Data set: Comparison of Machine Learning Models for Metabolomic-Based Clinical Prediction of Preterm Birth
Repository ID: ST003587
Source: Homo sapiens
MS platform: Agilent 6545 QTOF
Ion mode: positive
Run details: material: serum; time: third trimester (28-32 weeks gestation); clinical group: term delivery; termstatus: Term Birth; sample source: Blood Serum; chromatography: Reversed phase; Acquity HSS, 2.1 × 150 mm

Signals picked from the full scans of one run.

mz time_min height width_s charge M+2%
477.300 7.33 1.4e3 11 - -
193.119 7.34 1.6e3 6 - -
255.156 7.34 5.5e2 5 - -
329.194 7.35 9.3e2 4 - -
337.197 7.35 7.5e2 7 - -
499.232 7.36 1.6e3 2 1 -
105.033 7.36 1.2e3 4 - -
521.325 7.36 8.3e2 6 - -
163.075 7.36 4.0e3 4 1 -
159.554 7.36 1.6e3 3 - -
565.352 7.36 5.4e2 12 - -
323.079 7.37 1.2e3 3 - -
206.088 7.37 1.1e3 3 - -
244.226 7.37 5.3e2 4 - -
391.208 7.37 1.9e3 3 1 -
355.209 7.37 1.8e3 3 1 -
390.249 7.37 1.6e3 4 1 -
216.097 7.37 1.2e3 3 - -
355.143 7.37 1.2e3 2 - -
69.994 7.37 1.1e3 50 - -
243.054 7.37 1.1e3 3 - -
91.504 7.37 1.0e3 9 - -
210.079 7.37 9.5e2 3 - -
221.162 7.37 7.6e2 4 - -
311.182 7.38 2.7e3 5 - -
271.049 7.38 1.3e3 3 - -
199.180 7.38 1.1e3 4 - -
169.053 7.38 1.0e3 2 - -
226.052 7.38 5.3e2 4 - -
337.161 7.39 3.0e3 5 - -
263.161 7.39 1.2e3 4 - -
205.142 7.39 9.3e2 3 - -
158.153 7.39 6.9e2 3 - -
332.182 7.40 3.9e3 3 - -
402.169 7.40 7.3e2 2 - -
342.262 7.40 6.6e2 4 - -
387.204 7.40 6.2e2 2 - -
315.162 7.41 9.3e2 4 - -
129.057 7.41 7.0e2 10 - -
307.101 7.41 7.8e2 5 - -
605.355 7.41 7.0e2 2 - -
296.255 7.41 6.9e2 6 - -
357.192 7.42 1.3e3 4 2 -
299.145 7.42 8.2e2 7 - -
248.618 7.42 7.1e2 5 - -
321.104 7.42 1.5e3 5 - -
483.242 7.42 8.5e2 5 - -
231.142 7.42 7.7e2 6 - -
305.115 7.42 6.6e2 7 - -
397.182 7.42 5.7e2 4 - -
367.172 7.43 2.4e3 6 - -
512.202 7.43 1.6e3 5 1 -
109.101 7.43 1.6e3 8 - -
243.941 7.43 1.3e3 4 - -
223.049 7.43 1.0e3 4 - -
260.931 7.43 7.5e2 4 - -
456.075 7.43 7.1e2 5 - -
305.911 7.43 6.2e2 6 - -
473.064 7.43 6.0e2 5 - -
107.967 7.43 3.5e3 4 - -
309.128 7.43 3.4e3 7 - -
240.129 7.43 3.1e3 5 2 -
188.000 7.43 2.8e3 7 - -
356.194 7.43 1.9e3 5 2 -
190.001 7.43 1.8e3 5 - -
183.069 7.43 1.7e3 4 - -
405.077 7.43 1.6e3 6 - -
456.283 7.43 1.5e3 4 2 -
319.082 7.43 1.4e3 6 - -
364.116 7.43 7.4e2 8 - -
179.070 7.43 6.9e2 4 - -
376.183 7.43 6.9e2 6 - -
226.951 7.43 6.6e2 5 - -
245.620 7.43 6.1e2 4 - -
393.079 7.43 6.0e2 5 - -
277.921 7.43 5.8e2 5 - -
283.128 7.43 5.7e2 3 - -
230.143 7.44 3.1e3 5 2 -
388.087 7.44 2.7e3 5 1 -
355.194 7.44 2.6e3 4 2 -
248.117 7.44 2.6e3 5 - -
57.069 7.44 1.8e3 9 - -
365.123 7.44 1.7e3 4 1 48
350.219 7.44 1.5e3 3 2 -
257.106 7.44 1.4e3 5 - -
325.092 7.44 1.2e3 6 - -
140.068 7.44 1.1e3 9 - -
606.239 7.44 1.0e3 5 - -
321.083 7.44 8.8e2 5 - -
453.207 7.44 8.3e2 4 - -
511.232 7.44 8.0e2 5 - -
259.136 7.44 6.7e2 4 - -
359.183 7.44 6.4e2 11 - -
505.283 7.44 6.1e2 3 - -
361.126 7.44 5.7e2 6 - -
371.097 7.44 3.0e3 6 - -
366.181 7.44 1.3e3 6 2 -
482.739 7.44 1.2e3 5 - -
369.188 7.44 1.2e3 9 - -
373.663 7.44 1.2e3 5 2 -
488.225 7.44 1.1e3 4 1 -
145.122 7.44 1.0e3 5 - -
589.249 7.44 6.8e2 5 - -
525.254 7.44 6.3e2 5 - -
351.204 7.44 6.3e2 2 - -
410.070 7.44 5.6e2 4 - -
377.191 7.44 5.5e2 11 - -
475.256 7.45 1.5e3 5 - -
401.218 7.45 7.5e2 6 1 -
191.996 7.45 7.4e2 5 - -
574.173 7.45 6.4e2 5 - -
276.156 7.46 2.4e3 4 - -
623.229 7.46 8.2e2 5 - -
387.232 7.47 5.9e2 7 - -
257.171 7.47 5.3e2 4 - -
245.114 7.47 2.9e3 4 - -
392.728 7.47 1.2e3 4 2 -
290.268 7.47 1.1e3 4 - -
409.182 7.47 9.2e2 5 - -
112.990 7.47 9.2e2 9 - -
361.197 7.47 7.5e2 13 - -
150.071 7.48 3.0e3 9 - -
349.157 7.48 2.2e3 7 - -
369.223 7.48 9.9e2 4 - -
185.154 7.48 7.8e2 4 - -
280.187 7.48 6.6e2 4 - -
155.106 7.48 6.2e2 5 - -
172.027 7.48 2.1e3 9 - -
289.140 7.48 1.2e3 4 - -
292.189 7.48 9.5e2 4 - -
315.177 7.48 8.4e2 6 - -
313.096 7.49 9.9e2 9 - -
255.156 7.49 6.3e2 6 - -
211.168 7.49 6.2e2 4 - -
351.211 7.49 5.7e2 5 - -
313.197 7.49 2.6e3 5 1 -
170.083 7.49 2.1e3 9 - -
303.155 7.49 1.6e3 4 - -
310.200 7.49 1.2e3 4 - -
359.202 7.49 9.8e2 6 - -
304.151 7.49 5.8e2 8 - -
318.075 7.50 1.5e3 9 - -
235.130 7.50 1.4e3 12 - -
353.156 7.50 6.2e2 4 - -
385.182 7.50 6.0e2 9 - -
293.135 7.51 2.2e3 5 1 -
365.155 7.51 1.4e3 4 - -
175.080 7.51 1.1e3 10 - -
355.171 7.51 7.6e2 5 - -
263.161 7.51 4.3e3 4 1 -
293.171 7.51 2.0e3 8 - -
261.145 7.52 1.2e3 8 - -
311.145 7.52 1.2e3 5 - -
259.130 7.52 1.0e3 4 - -
403.228 7.52 8.2e2 7 - -
251.124 7.52 4.2e3 7 - -
295.187 7.52 1.2e3 4 - -
243.158 7.52 1.1e3 3 - -
261.168 7.52 5.9e2 4 - -
217.119 7.52 5.4e2 6 - -
163.112 7.53 1.6e3 4 - -
550.330 7.53 1.1e3 8 - -
211.131 7.53 2.1e3 4 - -
233.105 7.53 2.1e3 3 1 -
179.104 7.53 6.0e2 4 - -
484.793 7.54 8.0e2 10 2 -
139.111 7.54 6.9e2 3 - -
528.318 7.54 1.3e3 8 - -
769.490 7.54 7.2e2 11 1 -
418.252 7.55 1.9e3 9 2 -
367.208 7.55 7.5e2 7 - -
594.357 7.56 6.4e2 7 - -
440.265 7.56 2.3e3 8 2 -
309.145 7.56 1.6e3 5 - -
206.151 7.56 8.4e2 3 - -
725.463 7.56 8.2e2 10 - -
331.187 7.56 5.8e2 15 - -
462.278 7.57 2.1e3 10 2 -
393.187 7.57 1.2e3 4 1 -
288.253 7.57 6.8e2 4 - -
272.258 7.57 6.6e2 3 - -
506.304 7.57 1.5e3 9 2 -
681.437 7.57 9.4e2 9 - -
572.344 7.57 7.6e2 9 2 -
637.411 7.57 7.3e2 10 - -
451.228 7.57 6.9e2 5 - -
550.832 7.57 6.2e2 10 - -
484.291 7.58 1.9e3 8 - -
396.239 7.58 1.4e3 9 2 -
219.135 7.58 9.5e2 7 - -
374.226 7.58 8.3e2 9 - -
447.254 7.58 6.7e2 16 - -
259.093 7.58 3.7e3 4 1 -
329.156 7.58 8.4e2 5 - -
264.208 7.58 7.4e2 12 - -
528.819 7.58 7.1e2 9 - -
302.213 7.60 3.9e3 3 1 -
136.059 7.60 9.5e2 4 - -
199.132 7.60 8.8e2 4 - -
239.125 7.61 3.1e3 4 1 -
